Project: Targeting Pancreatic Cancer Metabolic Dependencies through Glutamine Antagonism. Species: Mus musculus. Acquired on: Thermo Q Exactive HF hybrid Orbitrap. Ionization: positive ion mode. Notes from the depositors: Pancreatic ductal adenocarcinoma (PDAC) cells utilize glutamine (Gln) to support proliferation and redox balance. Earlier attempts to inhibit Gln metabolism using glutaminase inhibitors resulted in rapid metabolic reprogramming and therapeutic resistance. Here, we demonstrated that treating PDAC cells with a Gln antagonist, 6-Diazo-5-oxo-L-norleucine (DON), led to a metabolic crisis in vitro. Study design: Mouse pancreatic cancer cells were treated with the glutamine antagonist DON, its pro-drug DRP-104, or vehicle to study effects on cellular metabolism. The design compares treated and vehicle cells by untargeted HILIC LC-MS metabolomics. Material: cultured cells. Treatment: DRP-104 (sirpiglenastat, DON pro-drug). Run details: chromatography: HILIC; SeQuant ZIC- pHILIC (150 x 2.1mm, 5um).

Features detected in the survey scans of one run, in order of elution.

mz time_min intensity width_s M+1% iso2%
78.010 2.70 2.0e5 34 - -
583.323 2.70 2.0e5 39 39 -
263.200 2.70 1.2e5 21 - -
161.096 2.70 1.2e5 29 - -
271.226 2.70 9.7e4 17 - -
253.107 2.70 9.0e4 13 - -
295.226 2.70 8.8e4 24 - -
281.247 2.70 7.5e4 21 - -
319.284 2.70 7.3e4 25 - -
326.196 2.70 6.9e4 9 - -
144.065 2.70 6.8e4 13 - -
239.127 2.74 1.9e5 19 - -
221.117 2.74 1.8e5 25 - -
206.103 2.74 1.5e5 16 - -
291.253 2.74 1.5e5 22 - -
193.133 2.74 1.0e5 131 - -
331.002 2.74 8.6e4 20 - -
285.144 2.74 8.5e4 21 - -
305.247 2.74 7.7e4 23 - -
237.112 2.74 6.5e4 8 - -
385.298 2.74 6.3e4 12 - -
256.227 2.74 5.5e4 19 - -
121.874 2.76 2.4e5 19 - -
121.852 2.76 2.3e5 12 - -
121.897 2.76 2.1e5 7 - -
78.011 2.76 2.1e5 13 - -
77.999 2.76 1.7e5 31 - -
328.211 2.76 1.4e5 14 - -
91.055 2.76 1.4e5 52 - -
487.506 2.76 1.3e5 12 - -
527.317 2.76 1.0e5 34 - -
556.396 2.76 7.0e4 34 - -
317.211 2.76 6.8e4 10 - -
235.169 2.76 6.7e4 19 - -
265.180 2.76 6.6e4 18 - -
309.169 2.76 6.2e4 13 - -
199.180 2.76 5.9e4 23 - -
149.056 2.76 5.7e4 11 - -
186.112 2.79 2.5e5 21 - -
163.075 2.79 1.9e5 20 - -
255.122 2.79 1.6e5 16 - -
229.097 2.79 1.3e5 24 - -
506.359 2.79 1.1e5 39 - -
77.976 2.79 9.2e4 16 - -
297.144 2.79 8.5e4 19 - -
195.102 2.79 8.1e4 16 - -
121.917 2.79 7.8e4 22 - -
203.107 2.79 5.6e4 15 - -
367.268 2.82 2.0e5 18 - -
77.988 2.82 1.9e5 27 - -
228.232 2.82 1.8e5 33 - -
95.086 2.82 1.7e5 39 - -
192.138 2.82 1.4e5 18 - -
442.208 2.82 1.2e5 21 - -
546.354 2.82 8.3e4 36 - -
209.154 2.82 7.9e4 23 - -
267.195 2.82 7.7e4 19 - -
249.185 2.82 7.4e4 41 - -
296.258 2.82 7.0e4 35 - -
247.226 2.82 6.5e4 21 - -
494.360 2.82 5.6e4 32 - -
119.086 2.82 5.5e4 28 - -
378.321 2.82 4.9e4 15 - -
121.895 2.84 2.3e5 11 - -
118.065 2.84 1.7e5 33 - -
581.307 2.84 1.1e5 32 - -
175.148 2.84 1.1e5 18 - -
211.169 2.84 1.1e5 23 - -
341.041 2.84 1.1e5 10 - -
471.104 2.84 1.1e5 42 - -
174.131 2.84 9.4e4 12 - -
416.208 2.84 8.9e4 19 - -
269.211 2.84 8.1e4 21 - -
112.076 2.84 7.6e4 22 - -
81.071 2.84 7.6e4 42 - -
468.343 2.84 7.5e4 33 - -
116.053 2.84 6.8e4 15 - -
526.376 2.84 6.6e4 34 - -
436.354 2.84 6.1e4 44 - -
255.159 2.84 5.6e4 8 - -
200.201 2.86 1.8e5 21 - -
214.180 2.86 1.4e5 26 - -
326.253 2.86 1.3e5 12 - -
139.136 2.86 1.0e5 10 - -
295.190 2.86 1.0e5 22 - -
224.186 2.86 9.3e4 14 - -
544.338 2.86 8.8e4 40 - -
159.092 2.86 7.8e4 25 - -
133.101 2.86 6.3e4 20 - -
195.138 2.86 6.3e4 31 - -
89.060 2.86 5.9e4 15 - -
370.258 2.86 5.6e4 7 - -
235.133 2.86 5.1e4 18 - -
77.965 2.86 4.5e4 15 - -
480.344 2.89 2.6e5 37 29 -
121.892 2.89 1.7e5 10 - -
511.394 2.89 1.6e5 42 - -
121.870 2.89 1.6e5 10 - -
193.159 2.89 1.2e5 9 - -
204.087 2.89 1.0e5 20 - -
